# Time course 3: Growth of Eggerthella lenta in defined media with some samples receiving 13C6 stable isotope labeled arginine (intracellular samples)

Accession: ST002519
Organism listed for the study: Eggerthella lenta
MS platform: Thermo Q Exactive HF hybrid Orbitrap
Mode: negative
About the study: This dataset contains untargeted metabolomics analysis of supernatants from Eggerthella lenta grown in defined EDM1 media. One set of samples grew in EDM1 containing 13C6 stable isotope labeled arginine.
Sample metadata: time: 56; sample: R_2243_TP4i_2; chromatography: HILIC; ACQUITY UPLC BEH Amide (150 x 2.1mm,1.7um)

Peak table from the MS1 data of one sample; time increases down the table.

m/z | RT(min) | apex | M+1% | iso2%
165.0752 | 2.16 | 1.3e4 | - | -
91.0205 | 2.17 | 4.8e4 | - | -
221.8426 | 2.17 | 3.9e4 | - | -
190.9387 | 2.17 | 1.8e4 | - | -
231.8706 | 2.17 | 1.7e4 | - | -
209.8340 | 2.17 | 1.7e4 | - | -
165.0014 | 2.17 | 1.3e4 | - | -
356.8295 | 2.19 | 1.7e4 | - | -
187.9291 | 2.19 | 1.4e4 | - | -
391.8717 | 2.19 | 1.3e4 | - | -
214.8213 | 2.20 | 2.0e4 | - | -
90.9994 | 2.20 | 1.5e4 | - | -
187.9073 | 2.20 | 1.5e4 | - | -
189.9404 | 2.20 | 1.2e4 | - | -
89.0245 | 2.21 | 1.4e5 | - | -
190.8785 | 2.21 | 2.3e4 | - | -
146.9693 | 2.21 | 1.3e4 | - | -
171.9471 | 2.22 | 1.5e4 | - | -
188.9494 | 2.23 | 2.1e4 | - | -
255.9901 | 2.23 | 1.8e4 | - | -
258.8192 | 2.23 | 1.8e4 | - | -
190.9386 | 2.23 | 1.5e4 | - | -
316.9427 | 2.23 | 1.5e4 | - | -
354.0320 | 2.23 | 1.4e4 | - | -
190.9754 | 2.25 | 2.6e4 | - | -
343.0220 | 2.25 | 2.0e4 | - | -
214.9359 | 2.25 | 1.8e4 | - | -
360.8814 | 2.25 | 1.7e4 | - | -
333.8389 | 2.25 | 1.4e4 | - | -
245.0669 | 2.25 | 1.3e4 | - | -
348.8596 | 2.26 | 2.6e4 | - | -
231.9451 | 2.26 | 1.3e4 | - | -
223.9087 | 2.27 | 1.3e4 | - | -
265.8512 | 2.29 | 7.1e4 | - | -
187.8136 | 2.29 | 1.4e4 | - | -
270.9430 | 2.29 | 1.3e4 | - | -
165.0226 | 2.30 | 3.7e4 | - | -
335.8624 | 2.30 | 1.3e4 | - | -
263.8898 | 2.31 | 2.8e4 | - | -
102.9330 | 2.31 | 1.9e4 | - | -
173.0821 | 2.31 | 1.4e4 | - | -
159.0664 | 2.31 | 1.4e4 | - | -
271.9218 | 2.31 | 1.4e4 | - | -
294.8309 | 2.31 | 1.3e4 | - | -
111.0151 | 2.32 | 5.5e4 | - | -
236.9298 | 2.32 | 2.9e4 | - | -
298.9432 | 2.32 | 2.0e4 | - | -
142.9443 | 2.32 | 1.3e4 | - | -
321.8725 | 2.32 | 1.2e4 | - | -
169.0178 | 2.33 | 1.5e5 | - | -
130.0510 | 2.33 | 1.1e5 | - | -
111.0156 | 2.33 | 8.0e4 | 27 | -
229.8744 | 2.33 | 3.1e4 | - | -
231.8707 | 2.33 | 2.3e4 | - | -
192.9329 | 2.33 | 2.3e4 | - | -
297.8696 | 2.33 | 2.1e4 | - | -
102.9336 | 2.33 | 2.0e4 | - | -
340.8554 | 2.33 | 1.8e4 | - | -
231.9183 | 2.33 | 1.7e4 | - | -
214.9403 | 2.33 | 1.6e4 | - | -
146.9074 | 2.33 | 1.6e4 | - | -
417.8552 | 2.33 | 1.6e4 | - | -
334.8640 | 2.33 | 1.5e4 | - | -
145.0701 | 2.33 | 1.3e4 | - | -
276.0181 | 2.33 | 1.3e4 | - | -
336.8591 | 2.35 | 9.8e4 | 15 | -
112.0172 | 2.35 | 9.0e4 | - | -
225.8976 | 2.35 | 6.0e4 | - | -
98.9492 | 2.35 | 5.9e4 | - | -
256.9505 | 2.35 | 5.3e4 | - | -
275.8801 | 2.35 | 3.6e4 | - | -
212.0178 | 2.35 | 2.4e4 | - | -
179.0076 | 2.35 | 2.3e4 | - | -
260.9464 | 2.35 | 2.2e4 | - | -
138.8602 | 2.35 | 2.1e4 | - | -
171.9319 | 2.35 | 2.0e4 | - | -
498.7847 | 2.35 | 1.4e4 | - | -
404.8813 | 2.35 | 1.3e4 | - | -
258.9508 | 2.36 | 5.9e4 | - | -
82.9542 | 2.36 | 3.6e4 | - | -
124.9551 | 2.36 | 2.5e4 | - | -
183.0334 | 2.36 | 2.5e4 | - | -
100.9462 | 2.36 | 2.1e4 | - | -
203.0929 | 2.36 | 2.1e4 | - | -
299.8665 | 2.36 | 2.0e4 | - | -
408.8238 | 2.36 | 1.8e4 | - | -
277.8770 | 2.36 | 1.7e4 | - | -
452.8641 | 2.36 | 1.6e4 | - | -
146.9967 | 2.36 | 1.5e4 | - | -
147.9271 | 2.36 | 1.5e4 | - | -
251.9482 | 2.36 | 1.4e4 | - | -
278.9327 | 2.36 | 1.2e4 | - | -
255.8225 | 2.37 | 1.9e5 | - | -
257.8195 | 2.37 | 1.7e5 | - | -
349.8676 | 2.37 | 8.7e4 | 20 | -
297.9538 | 2.37 | 6.6e4 | - | -
259.8164 | 2.37 | 6.3e4 | - | -
285.9089 | 2.37 | 4.4e4 | - | -
203.9369 | 2.37 | 2.9e4 | - | -
146.9416 | 2.37 | 2.6e4 | - | -
231.9994 | 2.37 | 2.3e4 | - | -
212.9455 | 2.37 | 2.2e4 | - | -
208.9188 | 2.37 | 2.1e4 | - | -
188.0752 | 2.37 | 2.0e4 | - | -
210.9165 | 2.37 | 2.0e4 | - | -
227.8947 | 2.37 | 1.7e4 | - | -
157.0507 | 2.37 | 1.6e4 | - | -
324.9379 | 2.37 | 1.4e4 | - | -
256.8224 | 2.37 | 1.4e4 | - | -
184.8899 | 2.37 | 1.4e4 | - | -
225.0130 | 2.37 | 1.4e4 | - | -
326.8305 | 2.37 | 1.4e4 | - | -
339.2005 | 2.37 | 1.3e4 | - | -
122.0248 | 2.37 | 1.2e4 | - | -
126.8811 | 2.38 | 2.7e4 | - | -
169.0508 | 2.38 | 2.3e4 | - | -
340.8366 | 2.38 | 2.2e4 | - | -
150.9164 | 2.38 | 1.6e4 | - | -
190.9384 | 2.38 | 1.6e4 | - | -
118.9269 | 2.38 | 1.6e4 | - | -
215.0745 | 2.38 | 1.5e4 | - | -
101.9520 | 2.38 | 1.4e4 | - | -
189.8891 | 2.38 | 1.3e4 | - | -
274.9865 | 2.42 | 1.7e4 | - | -
261.8928 | 2.45 | 3.8e4 | - | -
187.0614 | 2.45 | 2.2e4 | - | -
147.0664 | 2.45 | 2.0e4 | - | -
131.0826 | 2.45 | 1.3e4 | - | -
149.0278 | 2.46 | 8.8e4 | - | -
386.8417 | 2.46 | 5.7e4 | - | -
219.8456 | 2.46 | 5.5e4 | - | -
339.8387 | 2.46 | 4.7e4 | - | -
206.0825 | 2.46 | 4.3e4 | - | -
317.8306 | 2.46 | 4.1e4 | - | -
128.0177 | 2.46 | 3.9e4 | - | -
351.8680 | 2.46 | 2.1e4 | - | -
231.8672 | 2.46 | 2.1e4 | - | -
376.8130 | 2.46 | 1.7e4 | - | -
190.9179 | 2.46 | 1.7e4 | - | -
128.9331 | 2.46 | 1.4e4 | - | -
112.9805 | 2.46 | 1.4e4 | - | -
187.8888 | 2.46 | 1.4e4 | - | -
187.8142 | 2.46 | 1.3e4 | - | -
253.8271 | 2.46 | 1.3e4 | - | -
267.8483 | 2.47 | 5.4e4 | - | -
112.9896 | 2.47 | 2.9e4 | - | -
388.8421 | 2.47 | 2.9e4 | - | -
126.9360 | 2.47 | 2.2e4 | - | -
172.0075 | 2.47 | 1.3e4 | - | -
300.9204 | 2.47 | 1.2e4 | - | -
315.8337 | 2.48 | 5.0e4 | - | -
327.8595 | 2.48 | 1.3e4 | - | -
129.0558 | 2.50 | 1.9e5 | - | -
333.8388 | 2.50 | 1.4e4 | - | -
190.9383 | 2.52 | 1.5e4 | - | -
214.8227 | 2.53 | 1.4e4 | - | -
136.8935 | 2.53 | 1.4e4 | - | -
253.0932 | 2.54 | 6.4e4 | - | -
103.0402 | 2.54 | 4.1e4 | - | -
342.0881 | 2.54 | 1.7e4 | - | -
135.0107 | 2.56 | 6.8e4 | - | -
113.0071 | 2.56 | 3.1e4 | - | -
325.8624 | 2.56 | 2.8e4 | - | -
146.9707 | 2.56 | 2.1e4 | - | -
214.9364 | 2.56 | 1.3e4 | - | -
364.8740 | 2.56 | 1.3e4 | - | -
222.9136 | 2.56 | 1.2e4 | - | -
212.1302 | 2.57 | 2.4e4 | - | -
190.9386 | 2.57 | 1.5e4 | - | -
187.9083 | 2.57 | 1.4e4 | - | -
131.0350 | 2.58 | 1.5e5 | - | -
241.0832 | 2.58 | 1.3e5 | 13 | -
277.0599 | 2.58 | 5.7e4 | - | -
355.0763 | 2.58 | 4.3e4 | - | -
279.0569 | 2.58 | 2.0e4 | - | -
100.9535 | 2.58 | 1.7e4 | - | -
223.9004 | 2.58 | 1.4e4 | - | -
347.8724 | 2.58 | 1.2e4 | - | -
278.1514 | 2.58 | 1.2e4 | - | -
133.0121 | 2.61 | 7.4e4 | - | -
132.0150 | 2.61 | 1.8e4 | - | -
134.0142 | 2.62 | 5.1e4 | - | -
140.9861 | 2.62 | 5.0e4 | - | -
348.0861 | 2.63 | 2.1e4 | - | -
390.8382 | 2.63 | 1.4e4 | - | -
130.0510 | 2.64 | 9.8e4 | - | -
231.9985 | 2.64 | 2.0e4 | - | -
212.0163 | 2.64 | 1.5e4 | - | -
231.8641 | 2.64 | 1.3e4 | - | -
301.8264 | 2.64 | 1.2e4 | - | -
131.0351 | 2.66 | 1.9e5 | 6 | -
134.0143 | 2.66 | 5.9e4 | - | -
91.0007 | 2.66 | 2.4e4 | - | -
87.0452 | 2.66 | 1.2e4 | - | -
245.0934 | 2.67 | 4.8e4 | - | -
112.9646 | 2.67 | 2.8e4 | - | -
91.0000 | 2.67 | 1.7e4 | - | -
230.9603 | 2.67 | 1.6e4 | - | -
112.9809 | 2.67 | 1.6e4 | - | -
136.8934 | 2.67 | 1.6e4 | - | -
